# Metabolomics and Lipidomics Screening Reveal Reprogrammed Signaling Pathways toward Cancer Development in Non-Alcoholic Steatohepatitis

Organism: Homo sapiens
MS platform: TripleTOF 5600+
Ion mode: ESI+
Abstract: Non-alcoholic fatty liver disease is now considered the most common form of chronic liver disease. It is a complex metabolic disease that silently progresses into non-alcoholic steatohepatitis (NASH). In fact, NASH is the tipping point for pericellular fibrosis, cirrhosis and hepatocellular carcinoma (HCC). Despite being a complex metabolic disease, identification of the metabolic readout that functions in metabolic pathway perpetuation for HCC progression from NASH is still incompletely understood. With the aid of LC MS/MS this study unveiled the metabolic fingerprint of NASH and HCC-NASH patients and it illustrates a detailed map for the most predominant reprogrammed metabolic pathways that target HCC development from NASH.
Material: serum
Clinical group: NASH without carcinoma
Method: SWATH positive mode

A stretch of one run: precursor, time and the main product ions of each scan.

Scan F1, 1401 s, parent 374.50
**+++, 30-100%** 342.312 341.307
**++, 10-30%** 359.312 268.274 267.274
**+, 0-10%** 285.278 109.101 71.086 57.072

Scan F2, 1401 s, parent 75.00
**+++, 30-100%** 60.043 59.047
**++, 10-30%** 72.082 69.047 55.055
**+, 0-10%** 61.041 58.065 56.051 53.041

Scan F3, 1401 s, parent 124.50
**+++, 30-100%** 122.094 121.087 109.010 108.083 107.072 106.066 93.062 81.065 79.054 78.038 72.082 65.040
**++, 10-30%** 120.084 111.082 109.068 73.066 70.069 59.051

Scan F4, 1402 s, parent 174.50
**+++, 30-100%** 158.153
**++, 10-30%** 172.086 170.106 164.140 161.095 152.141
**+, 0-10%** 172.117 121.087 102.091 97.098 73.067

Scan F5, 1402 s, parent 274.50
**+++, 30-100%** 149.026
**++, 10-30%** 81.073

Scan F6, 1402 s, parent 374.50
**+++, 30-100%** 341.311 267.274
**++, 10-30%** 359.320 268.272
**+, 0-10%** 342.307

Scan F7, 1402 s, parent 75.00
**+++, 30-100%** 72.081 61.038 60.044 59.047
**++, 10-30%** 70.061 67.046 57.055 53.002
**+, 0-10%** 69.044 65.039 58.066 56.050

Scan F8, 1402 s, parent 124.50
**+++, 30-100%** 122.094 106.067 72.084 59.049
**++, 10-30%** 120.082 118.086 109.089 109.008 108.057 100.081 93.058 91.054 78.034 73.068 70.068 65.038 60.045 56.050

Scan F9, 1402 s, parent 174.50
**+++, 30-100%** 170.099 158.159 158.103 152.140 149.018 146.084 117.053
**++, 10-30%** 172.095 168.080 159.159 157.078 120.080 102.087 72.044 67.060
**+, 0-10%** 158.085 55.056

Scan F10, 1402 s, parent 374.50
**+++, 30-100%** 341.303 267.267
**++, 10-30%** 342.312 285.277
**+, 0-10%** 359.321

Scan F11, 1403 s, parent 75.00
**+++, 30-100%** 60.045 59.048
**++, 10-30%** 72.086 71.064 69.040 61.042
**+, 0-10%** 61.029 59.058 53.003

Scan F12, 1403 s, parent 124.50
**+++, 30-100%** 122.093 109.081 109.010 108.078 107.064 106.059 78.035 73.066 72.081 60.044
**++, 10-30%** 103.956 103.051 93.056 92.048 79.052 67.056 65.038 59.047

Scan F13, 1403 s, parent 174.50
**+++, 30-100%** 158.156
**++, 10-30%** 172.100 161.094 152.147 149.021 146.081 143.079 102.090
**+, 0-10%** 171.142 164.080 160.090 159.156 117.057 109.070 107.088 106.070 89.059 57.070

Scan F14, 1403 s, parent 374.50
**+++, 30-100%** 359.309 341.305 267.269
**+, 0-10%** 342.320 285.274 95.085 85.104

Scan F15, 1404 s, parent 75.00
**+++, 30-100%** 70.063 60.045 59.061
**++, 10-30%** 59.050 53.042 51.020
**+, 0-10%** 72.048 69.045 67.046 55.055

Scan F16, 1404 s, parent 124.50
**+++, 30-100%** 122.097 109.011 108.082 106.066 100.077 91.056 72.082 65.039 60.045
**++, 10-30%** 120.052 93.061 86.058 77.038 73.065 67.049 66.047 62.928 52.024

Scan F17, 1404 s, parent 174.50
**+++, 30-100%** 158.153
**++, 10-30%** 170.100 163.118 162.126 161.100 159.155 156.079 152.141
**+, 0-10%** 172.104 158.098 132.081 130.060 107.080 102.093 96.083 93.062 81.072 55.057

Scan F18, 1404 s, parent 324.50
**+++, 30-100%** 285.277 123.115
**++, 10-30%** 97.101 95.080 85.103
**+, 0-10%** 57.070

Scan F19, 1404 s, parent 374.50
**+++, 30-100%** 342.304 341.303
**++, 10-30%** 267.274
**+, 0-10%** 57.070

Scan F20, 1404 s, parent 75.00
**+++, 30-100%** 69.046 60.045
**++, 10-30%** 70.064 59.062 59.052
**+, 0-10%** 72.043 65.037 61.039

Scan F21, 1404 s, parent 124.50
**+++, 30-100%** 122.097 108.083 107.070 106.065 77.037 73.065 72.080 60.045
**++, 10-30%** 121.085 117.075 109.078 109.012 94.068 92.055 67.055 61.040 59.049 53.040

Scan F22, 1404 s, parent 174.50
**+++, 30-100%** 172.100 158.153
**++, 10-30%** 170.083 169.085 164.078 149.020 146.088 135.105 130.064 120.079 117.059 109.090 102.091 73.067 57.069
**+, 0-10%** 164.150 161.103 143.075

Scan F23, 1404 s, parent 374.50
**+++, 30-100%** 341.307 267.274
**++, 10-30%** 342.317
**+, 0-10%** 285.284 268.283 71.090

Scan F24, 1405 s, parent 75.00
**+++, 30-100%** 60.045 59.061
**++, 10-30%** 72.081 70.065 69.045 61.041 55.054 51.022
**+, 0-10%** 65.040 53.039

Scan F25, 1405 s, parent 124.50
**+++, 30-100%** 122.096 109.011 108.074 107.075 106.068 100.074 93.056 77.041 73.063 60.045
**++, 10-30%** 120.083 110.065 109.080 103.056 81.069 78.035 72.082 65.038

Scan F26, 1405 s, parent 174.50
**+++, 30-100%** 158.152
**++, 10-30%** 165.129 163.114 163.077 161.097 158.097 152.129 149.025 136.023 135.099 132.059 119.086 106.067 102.089 93.069 73.069 57.068
**+, 0-10%** 157.081

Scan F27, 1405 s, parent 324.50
**+++, 30-100%** 57.070
**++, 10-30%** 71.084

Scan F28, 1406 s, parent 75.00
**+++, 30-100%** 60.044 59.061
**++, 10-30%** 67.052 61.042 59.048 58.067 58.028 53.039
**+, 0-10%** 70.067 69.048 56.050

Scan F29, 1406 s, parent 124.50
**+++, 30-100%** 122.097 122.061 121.093 120.076 109.074 109.010 108.079 107.072 106.065 100.072 93.057 80.047 73.064 72.081 67.050 65.037 60.044 51.024

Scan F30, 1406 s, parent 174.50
**+++, 30-100%** 158.155
**++, 10-30%** 170.098 159.156 158.102 157.090 145.062 107.082 102.090
**+, 0-10%** 172.106 168.137 162.128 159.089 149.027 129.068 93.066 89.057 57.070 55.062

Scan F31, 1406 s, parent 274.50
**+++, 30-100%** 149.022
**++, 10-30%** 270.280 205.087
**+, 0-10%** 121.029

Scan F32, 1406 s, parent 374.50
**+++, 30-100%** 342.322 341.303 267.265
**++, 10-30%** 71.082
**+, 0-10%** 57.069

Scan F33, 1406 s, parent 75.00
**+++, 30-100%** 60.045
**++, 10-30%** 69.040 59.062
**+, 0-10%** 72.047 70.067 61.034 54.033 51.025 50.015

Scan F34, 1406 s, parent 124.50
**+++, 30-100%** 122.093 121.087 109.013 106.063 103.048 93.054 80.050 72.078 70.067 60.043
**++, 10-30%** 120.075 115.050 108.081 78.037 73.063 65.040 61.033 55.054

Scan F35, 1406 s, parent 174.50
**+++, 30-100%** 158.152
**++, 10-30%** 170.097 158.093 155.098 152.145 149.023 135.117 122.099 102.091
**+, 0-10%** 163.119 159.152 153.151 150.128 148.093 131.075 109.092 93.059 91.051

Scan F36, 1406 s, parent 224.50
**+++, 30-100%** 149.025
**++, 10-30%** 177.054 161.107 150.030 133.108 57.070
**+, 0-10%** 205.151 109.102 67.054

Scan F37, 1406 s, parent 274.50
**+++, 30-100%** 149.022
**++, 10-30%** 150.023
**+, 0-10%** 270.285 270.264 256.299 201.036 101.059

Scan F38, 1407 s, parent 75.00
**+++, 30-100%** 60.046 59.050
**++, 10-30%** 69.047
**+, 0-10%** 72.079 72.045 70.068 61.032 53.038

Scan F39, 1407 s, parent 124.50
**+++, 30-100%** 122.095 120.080 109.076 109.011 108.080 106.063 93.054 79.050 78.037 77.038 72.081 65.038 59.048
**++, 10-30%** 122.058 114.092 100.076 68.979 53.038

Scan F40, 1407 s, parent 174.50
**+++, 30-100%** 158.155
**++, 10-30%** 172.111 171.153 170.098 158.097 156.084 152.144 135.110 102.089 93.065
**+, 0-10%** 172.174 167.111 159.172 159.097 149.022 128.072 121.032 73.061

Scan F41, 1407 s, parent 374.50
**+++, 30-100%** 359.316 341.301 267.271
**++, 10-30%** 342.305 123.114
**+, 0-10%** 342.328 286.284 57.069

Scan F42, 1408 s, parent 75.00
**+++, 30-100%** 60.044
**++, 10-30%** 69.045 61.046 59.051 53.040
**+, 0-10%** 73.073 59.063 51.024

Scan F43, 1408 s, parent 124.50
**+++, 30-100%** 122.098 114.096 110.061 109.012 108.080 107.073 104.052 103.057 89.060 72.082
**++, 10-30%** 120.086 106.066 78.040 77.041 65.040 61.045 60.045 59.051

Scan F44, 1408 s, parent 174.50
**+++, 30-100%** 158.156
**++, 10-30%** 159.154 158.102 149.026 102.091
**+, 0-10%** 170.097 162.125 156.088 152.143 150.130 150.029 132.080 130.072 115.053 96.080 93.070 89.066

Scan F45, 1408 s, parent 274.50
**+++, 30-100%** 149.023
**++, 10-30%** 255.172
**+, 0-10%** 205.087 150.022

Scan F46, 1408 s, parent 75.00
**+++, 30-100%** 60.042 59.054
**++, 10-30%** 72.079 61.040 53.038
**+, 0-10%** 72.047 70.066 59.861 51.020 50.015

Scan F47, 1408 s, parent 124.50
**+++, 30-100%** 122.097 121.085 114.093 109.010 107.067 100.074 93.061 91.053 79.055 77.040 69.041 60.046
**++, 10-30%** 109.082 108.082 80.051 78.037 72.081 65.042

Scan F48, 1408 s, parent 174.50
**+++, 30-100%** 158.153
**++, 10-30%** 170.100 158.094 57.069
**+, 0-10%** 172.093 161.096 159.161 159.096 157.072 156.093 152.151 150.042 149.025 138.077 130.071 115.050 107.079 102.091

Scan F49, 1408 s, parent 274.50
**+++, 30-100%** 149.025
**++, 10-30%** 270.282 205.084 201.039 150.025

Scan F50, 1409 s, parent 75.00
**+++, 30-100%** 69.045 60.045
**++, 10-30%** 61.042
**+, 0-10%** 72.081 59.063 59.049 53.040 51.028 50.016

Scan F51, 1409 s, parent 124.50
**+++, 30-100%** 122.098 109.090 109.011 108.081 106.065 72.082 65.041 60.045
**++, 10-30%** 120.084 107.055 93.058 80.051 77.041 74.062 73.068 72.042 67.055 51.027

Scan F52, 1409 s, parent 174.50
**+++, 30-100%** 158.152 149.024
**++, 10-30%** 172.099 171.135 170.096 163.037 159.156 158.096 157.079 156.081 152.141 143.078 134.102 117.058 102.090 93.055
**+, 0-10%** 95.085 91.058

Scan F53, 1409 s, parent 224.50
**+++, 30-100%** 177.052 149.024
**++, 10-30%** 221.115 219.163 206.162 173.091 158.031 155.080 144.075 135.121
**+, 0-10%** 109.102 65.037

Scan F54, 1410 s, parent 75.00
**+++, 30-100%** 60.044 59.060
**++, 10-30%** 69.043
**+, 0-10%** 72.081 72.042 61.040 58.063 53.037 52.030

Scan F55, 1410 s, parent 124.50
**+++, 30-100%** 122.096 116.063 114.092 110.063 109.009 108.079 107.066 106.063 79.051 78.033 77.038 72.078 67.041 65.038 61.035 60.043 56.050 53.041

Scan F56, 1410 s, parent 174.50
**+++, 30-100%** 158.153
**++, 10-30%** 172.102 164.031 163.037 149.022 107.067 102.092 73.063
**+, 0-10%** 170.095 163.124 159.156 157.078 154.071 152.140 150.127 137.017 135.111 89.062

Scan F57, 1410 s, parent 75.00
**+++, 30-100%** 60.044
**++, 10-30%** 61.043 59.060
**+, 0-10%** 73.066 69.042 58.067 53.040

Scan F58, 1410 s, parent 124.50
**+++, 30-100%** 122.094 121.087 121.056 120.080 120.066 109.010 108.076 107.074 93.054 77.037 73.069 72.081 60.044
**++, 10-30%** 106.069 104.056 100.075 65.039 59.048

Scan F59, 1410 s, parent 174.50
**+++, 30-100%** 158.154 149.025
**++, 10-30%** 171.094 164.113 161.098 159.155 158.095 150.125 150.026 102.093
**+, 0-10%** 171.142 163.041 152.146 137.062 135.097 91.052 84.089 73.065

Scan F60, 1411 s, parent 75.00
**+++, 30-100%** 60.044
**++, 10-30%** 73.053 72.080 69.046 61.038 59.051 53.036
**+, 0-10%** 55.053
